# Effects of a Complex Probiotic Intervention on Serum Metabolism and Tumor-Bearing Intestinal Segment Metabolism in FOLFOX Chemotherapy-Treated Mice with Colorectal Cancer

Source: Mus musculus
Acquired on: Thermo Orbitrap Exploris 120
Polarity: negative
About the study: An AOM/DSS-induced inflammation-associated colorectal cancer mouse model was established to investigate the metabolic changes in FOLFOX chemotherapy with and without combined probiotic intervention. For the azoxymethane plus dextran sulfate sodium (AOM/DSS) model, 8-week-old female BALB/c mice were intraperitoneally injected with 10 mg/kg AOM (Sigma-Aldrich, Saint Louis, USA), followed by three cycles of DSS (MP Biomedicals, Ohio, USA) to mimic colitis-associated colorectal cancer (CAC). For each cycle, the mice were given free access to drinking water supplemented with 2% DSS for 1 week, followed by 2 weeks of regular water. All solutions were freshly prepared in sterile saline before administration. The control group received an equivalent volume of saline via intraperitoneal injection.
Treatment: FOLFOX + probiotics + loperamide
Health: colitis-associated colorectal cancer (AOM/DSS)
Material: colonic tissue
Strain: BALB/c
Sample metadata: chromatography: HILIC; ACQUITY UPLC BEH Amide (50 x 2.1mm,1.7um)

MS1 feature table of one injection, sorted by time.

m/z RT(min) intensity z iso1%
346.149 2.67 2.8e5 - -
312.165 2.67 1.9e5 - -
426.141 2.67 1.4e5 - -
399.130 2.68 9.5e5 1 16
219.977 2.68 6.2e5 - -
143.991 2.68 3.6e5 - -
234.975 2.68 2.7e5 - -
398.134 2.68 2.3e5 - -
269.098 2.68 2.1e5 - -
340.020 2.68 1.6e5 - -
223.019 2.68 1.5e5 - -
299.072 2.69 1.4e6 1 9
130.051 2.69 7.4e5 - -
419.166 2.69 5.3e5 - -
429.140 2.69 3.8e5 - -
241.092 2.69 3.4e5 - -
259.069 2.69 3.3e5 - -
263.061 2.69 2.9e5 - -
275.043 2.69 2.2e5 - -
340.186 2.69 2.0e5 - -
326.108 2.69 1.9e5 - -
163.061 2.69 1.6e5 - -
187.072 2.69 1.5e5 - -
319.089 2.69 1.5e5 - -
267.009 2.70 4.0e5 - -
368.123 2.70 3.6e5 - -
285.044 2.70 3.3e5 - -
311.163 2.70 2.8e5 - -
358.116 2.70 2.2e5 - -
245.042 2.70 2.0e5 - -
116.928 2.70 2.0e5 - -
353.064 2.70 1.7e5 - -
207.067 2.70 1.6e5 - -
314.138 2.70 1.5e5 - -
306.032 2.71 1.7e6 1 8
328.106 2.71 1.1e6 - -
233.020 2.71 9.8e5 - -
379.084 2.71 8.1e5 1 27
226.996 2.71 8.0e5 - -
319.076 2.71 7.7e5 - -
246.020 2.71 6.6e5 - -
372.057 2.71 5.8e5 1 23
388.033 2.71 5.1e5 1 14
293.029 2.71 4.3e5 1 17
335.049 2.71 4.2e5 1 27
395.061 2.71 4.0e5 - -
340.070 2.71 3.4e5 - -
88.004 2.71 3.4e5 - -
477.063 2.71 3.1e5 - -
314.064 2.71 3.1e5 - -
309.006 2.71 3.0e5 - -
228.993 2.71 2.9e5 - -
100.040 2.71 2.8e5 - -
461.087 2.71 2.8e5 1 31
135.970 2.71 2.3e5 - -
275.053 2.71 2.3e5 - -
188.035 2.71 2.1e5 - -
312.049 2.71 2.1e5 - -
261.108 2.71 2.1e5 - -
248.994 2.71 1.9e5 - -
212.067 2.71 1.8e5 - -
404.008 2.71 1.6e5 - -
391.008 2.71 1.5e5 - -
258.054 2.71 1.5e5 - -
388.127 2.71 1.5e5 - -
211.001 2.73 6.2e5 - -
253.030 2.73 6.0e5 1 15
343.099 2.73 4.1e5 - -
215.032 2.73 3.6e5 - -
258.145 2.73 3.1e5 - -
357.107 2.73 2.5e5 - -
443.114 2.73 2.1e5 - -
375.031 2.73 1.5e5 - -
309.111 2.74 4.6e5 - -
173.092 2.74 3.6e5 - -
365.130 2.74 2.4e5 - -
267.098 2.74 2.1e5 - -
162.939 2.74 2.0e5 - -
174.992 2.74 2.0e5 - -
470.035 2.74 1.8e5 - -
448.043 2.74 1.4e5 - -
187.108 2.75 5.3e5 - -
283.028 2.75 4.9e5 - -
299.005 2.75 4.0e5 - -
235.973 2.75 3.5e5 - -
203.999 2.75 3.3e5 - -
359.013 2.75 2.7e5 1 29
343.036 2.75 1.8e5 - -
381.006 2.75 1.6e5 - -
99.006 2.75 1.5e5 - -
236.991 2.75 1.4e5 - -
208.984 2.76 1.5e6 - -
203.103 2.76 4.0e5 - -
137.035 2.76 3.0e5 - -
167.020 2.76 3.0e5 - -
331.263 2.76 2.9e5 - -
266.018 2.77 1.1e6 1 15
282.251 2.77 1.0e6 - -
403.101 2.77 7.8e5 1 17
305.248 2.77 6.1e5 - -
535.169 2.77 6.0e5 - -
272.999 2.77 4.6e5 - -
288.973 2.77 3.3e5 - -
352.120 2.77 2.8e5 - -
410.156 2.77 2.8e5 - -
361.091 2.77 1.6e5 - -
306.085 2.78 1.1e6 - -
316.033 2.78 4.4e5 - -
199.072 2.78 4.3e5 - -
387.106 2.78 1.9e5 - -
134.894 2.78 1.8e5 - -
338.011 2.79 1.1e6 - -
885.082 2.79 3.5e5 - -
1135.611 2.79 2.2e5 - -
252.064 2.79 1.4e5 - -
937.100 2.80 1.7e6 1 85
79.957 2.80 1.5e6 - -
999.607 2.80 1.5e6 1 69
1062.114 2.80 1.4e6 2 176
1186.627 2.80 1.3e6 1 105
1124.621 2.80 1.3e6 2 208
125.006 2.80 1.2e6 - -
374.035 2.80 9.5e5 - -
1187.128 2.80 8.2e5 2 173
125.004 2.80 5.5e5 - -
83.231 2.80 3.5e5 - -
97.122 2.80 3.2e5 - -
211.039 2.80 3.0e5 - -
503.041 2.80 2.6e5 - -
158.045 2.80 2.4e5 - -
628.057 2.80 2.3e5 - -
111.013 2.80 1.7e5 - -
342.096 2.80 1.7e5 - -
206.030 2.80 1.5e5 - -
1018.082 2.82 2.1e5 2 76
1199.117 2.82 2.0e5 - -
905.595 2.82 1.4e5 2 66
181.028 2.83 1.2e6 - -
947.589 2.83 4.9e5 - -
1136.109 2.83 4.4e5 1 52
1146.098 2.83 4.2e5 1 55
1010.096 2.83 4.0e5 2 69
116.035 2.83 3.7e5 - -
74.024 2.83 3.6e5 - -
1073.103 2.83 2.7e5 2 119
166.029 2.83 2.6e5 - -
948.089 2.83 2.6e5 - -
1136.608 2.83 2.4e5 2 97
1143.096 2.83 2.3e5 1 106
1011.595 2.83 2.2e5 1 43
956.077 2.83 2.2e5 1 44
893.069 2.83 1.9e5 - -
1144.598 2.83 1.6e5 2 101
886.582 2.83 1.6e5 - -
291.043 2.83 1.5e5 - -
949.586 2.83 1.5e5 - -
823.574 2.83 1.4e5 - -
327.232 2.84 9.4e5 1 27
896.072 2.84 7.5e5 1 32
304.235 2.84 7.5e5 - -
1021.085 2.84 5.7e5 1 45
912.045 2.84 4.1e5 1 29
1037.059 2.84 3.2e5 1 35
304.069 2.84 2.2e5 - -
306.251 2.84 1.8e5 - -
1162.075 2.84 1.5e5 - -
309.279 2.84 1.5e5 - -
521.034 2.85 1.5e6 1 11
771.057 2.85 1.1e6 1 22
537.005 2.85 1.0e6 1 13
646.045 2.85 1.0e6 1 19
662.017 2.85 6.8e5 1 18
787.031 2.85 6.1e5 1 22
346.989 2.85 5.5e5 - -
242.051 2.85 4.4e5 - -
521.202 2.85 2.8e5 - -
396.187 2.85 2.7e5 - -
187.002 2.85 2.6e5 - -
447.127 2.85 2.2e5 - -
427.125 2.85 2.0e5 - -
329.248 2.85 1.8e5 - -
1059.038 2.85 1.4e5 - -
396.004 2.86 1.6e6 1 20
227.960 2.86 1.0e6 - -
320.061 2.86 9.6e5 - -
411.981 2.86 8.4e5 1 10
302.051 2.86 6.5e5 - -
308.098 2.86 3.6e5 - -
129.032 2.86 3.4e5 - -
809.010 2.86 3.3e5 - -
322.113 2.86 3.2e5 - -
793.035 2.86 2.7e5 - -
117.069 2.86 2.1e5 - -
934.025 2.86 2.1e5 - -
618.144 2.86 1.8e5 - -
339.053 2.86 1.8e5 - -
270.046 2.86 1.7e5 - -
918.048 2.86 1.7e5 - -
472.235 2.86 1.5e5 - -
385.221 2.86 1.4e5 - -
368.116 2.87 1.0e6 1 16
217.082 2.87 9.7e5 - -
258.082 2.87 8.4e5 1 15
275.031 2.87 8.2e5 - -
331.011 2.87 7.5e5 1 21
558.983 2.87 5.4e5 - -
274.060 2.87 4.9e5 - -
198.074 2.87 4.2e5 - -
400.032 2.87 4.1e5 - -
291.005 2.87 4.0e5 - -
323.077 2.87 3.5e5 - -
543.002 2.87 3.2e5 1 31
683.997 2.87 3.0e5 1 28
416.010 2.87 2.8e5 - -
260.022 2.87 2.8e5 - -
335.039 2.87 2.7e5 - -
351.017 2.87 2.5e5 - -
543.013 2.87 2.4e5 - -
668.025 2.87 2.3e5 - -
142.998 2.87 2.2e5 - -
574.956 2.87 1.8e5 - -
214.048 2.87 1.7e5 - -
213.012 2.87 1.7e5 - -
151.026 2.87 1.7e5 - -
281.995 2.88 9.0e5 - -
209.948 2.88 5.9e5 - -
417.999 2.88 4.9e5 - -
433.973 2.88 4.5e5 - -
428.990 2.88 2.3e5 - -
413.014 2.88 2.0e5 - -
478.007 2.88 2.0e5 - -
221.984 2.88 1.9e5 - -
493.983 2.88 1.9e5 - -
268.015 2.88 1.7e5 - -
705.975 2.88 1.7e5 - -
268.992 2.88 1.7e5 - -
312.086 2.88 1.6e5 - -
267.019 2.88 1.4e5 - -
206.010 2.89 6.1e5 - -
333.986 2.89 4.6e5 - -
288.119 2.89 3.4e5 - -
349.963 2.89 2.4e5 - -
351.114 2.89 2.3e5 - -
363.997 2.89 2.3e5 - -
348.021 2.89 2.1e5 - -
414.074 2.89 1.9e5 - -
284.970 2.89 1.7e5 - -
271.967 2.89 1.5e5 - -
580.970 2.89 1.4e5 - -
341.082 2.90 1.1e6 1 11
306.096 2.90 7.1e5 - -
387.070 2.90 4.6e5 1 27
452.064 2.90 4.0e5 - -
267.145 2.90 3.3e5 - -
490.032 2.90 3.3e5 - -
325.088 2.90 3.2e5 - -
403.048 2.90 3.2e5 - -
139.026 2.90 3.1e5 - -
199.969 2.90 2.6e5 - -
329.027 2.90 2.4e5 - -
535.143 2.90 2.0e5 - -
485.049 2.90 1.7e5 - -
229.082 2.90 1.7e5 - -
210.980 2.90 1.6e5 - -
385.085 2.90 1.5e5 - -
355.980 2.90 1.4e5 - -
262.069 2.91 1.7e6 1 12
343.036 2.91 1.2e6 1 13
265.043 2.91 8.9e5 - -
322.077 2.91 8.6e5 - -
383.121 2.91 7.9e5 - -
278.043 2.91 6.9e5 1 12
399.095 2.91 6.4e5 - -
338.055 2.91 6.2e5 - -
224.958 2.91 5.6e5 - -
167.020 2.91 5.5e5 - -
163.039 2.91 5.1e5 - -
429.135 2.91 3.9e5 - -
218.022 2.91 3.9e5 - -
281.017 2.91 3.8e5 - -
443.114 2.91 3.4e5 - -
424.174 2.91 3.4e5 - -
244.077 2.91 3.2e5 - -
473.124 2.91 3.0e5 - -
283.077 2.91 2.9e5 - -
202.048 2.91 2.7e5 - -
443.130 2.91 2.4e5 - -
425.039 2.91 2.2e5 - -
341.011 2.91 2.1e5 - -
409.065 2.91 2.1e5 - -
299.072 2.91 2.1e5 - -
390.045 2.91 1.9e5 - -
459.108 2.91 1.9e5 - -
267.009 2.91 1.9e5 - -
159.056 2.91 1.8e5 - -
343.098 2.91 1.8e5 - -
220.007 2.91 1.7e5 - -
433.156 2.91 1.7e5 - -
428.013 2.91 1.7e5 - -
469.073 2.91 1.7e5 - -
224.067 2.91 1.6e5 - -
420.057 2.91 1.6e5 - -
315.080 2.91 1.4e5 - -
325.052 2.91 1.4e5 - -
283.028 2.93 2.9e5 - -
275.053 2.93 2.2e5 - -
203.999 2.93 2.2e5 - -
282.076 2.93 1.7e5 - -
359.013 2.93 1.6e5 - -
300.024 2.93 1.5e5 - -
316.088 2.93 1.5e5 - -
360.046 2.93 1.4e5 - -
344.071 2.93 1.4e5 - -
236.004 2.94 1.2e6 1 7
219.977 2.94 3.2e5 - -
173.056 2.94 2.4e5 - -
223.082 2.94 1.7e5 - -
330.083 2.94 1.4e5 - -
244.129 2.95 6.8e5 - -
383.181 2.95 5.5e5 - -
226.996 2.95 4.7e5 - -
243.061 2.95 4.4e5 - -
253.030 2.95 3.9e5 - -
390.117 2.95 3.3e5 - -
203.067 2.95 2.5e5 - -
236.051 2.95 2.4e5 - -
318.130 2.95 2.3e5 - -
377.119 2.95 1.8e5 - -
228.993 2.95 1.6e5 - -
256.067 2.96 1.5e6 1 18
171.077 2.96 1.1e6 1 7
75.008 2.96 1.0e6 - -
196.061 2.96 8.0e5 - -
272.044 2.96 7.9e5 - -
72.993 2.96 7.5e5 - -
293.175 2.96 6.5e5 - -
158.118 2.96 5.3e5 - -
147.029 2.96 5.2e5 - -
173.008 2.96 4.4e5 - -
128.071 2.96 4.1e5 - -
173.092 2.96 3.9e5 - -
202.108 2.96 3.4e5 - -
199.072 2.96 3.1e5 - -
143.991 2.96 2.5e5 - -
132.030 2.96 2.5e5 - -
133.014 2.96 2.4e5 - -
354.045 2.96 2.2e5 - -
215.067 2.96 1.8e5 - -
115.053 2.96 1.6e5 - -
276.072 2.96 1.6e5 - -
215.128 2.96 1.5e5 - -
345.177 2.96 1.5e5 - -
215.103 2.96 1.4e5 - -
188.056 2.96 1.4e5 - -
245.077 2.96 1.4e5 - -
240.035 2.96 1.4e5 - -
360.106 2.97 3.5e5 - -
117.019 2.97 3.2e5 - -
381.044 2.98 7.8e5 - -
154.037 2.98 6.4e5 - -
162.939 2.98 6.0e5 - -
119.034 2.98 3.1e5 - -
155.021 2.99 9.9e5 - -
208.072 2.99 8.7e5 - -
307.122 2.99 8.5e5 - -
350.868 2.99 6.8e5 - -
190.035 2.99 5.5e5 - -
99.008 2.99 4.6e5 - -
148.040 2.99 2.7e5 - -
278.087 2.99 2.4e5 - -
147.946 2.99 1.9e5 - -
189.066 2.99 1.9e5 - -
314.979 2.99 1.8e5 - -
214.048 3.00 1.5e6 - -
159.965 3.00 9.6e5 - -
407.985 3.00 9.0e5 - -
505.962 3.00 6.4e5 - -
214.011 3.00 2.8e5 - -
310.009 3.00 2.7e5 - -
412.955 3.00 2.4e5 - -
262.092 3.00 2.4e5 - -
172.985 3.00 2.0e5 - -
434.946 3.02 8.6e5 - -
336.970 3.02 6.3e5 - -
187.001 3.02 6.2e5 - -
299.001 3.02 4.1e5 - -
603.939 3.02 3.8e5 - -
246.020 3.02 3.4e5 - -
353.208 3.02 3.3e5 - -
1082.689 3.02 3.2e5 - -
379.224 3.02 3.0e5 - -
238.993 3.02 2.9e5 - -
401.208 3.02 2.7e5 - -
453.894 3.02 2.6e5 - -
412.906 3.02 2.3e5 - -
510.932 3.02 2.2e5 - -
592.831 3.02 2.2e5 - -
536.880 3.02 2.1e5 - -
454.917 3.03 1.6e6 - -
980.739 3.03 1.4e6 1 44
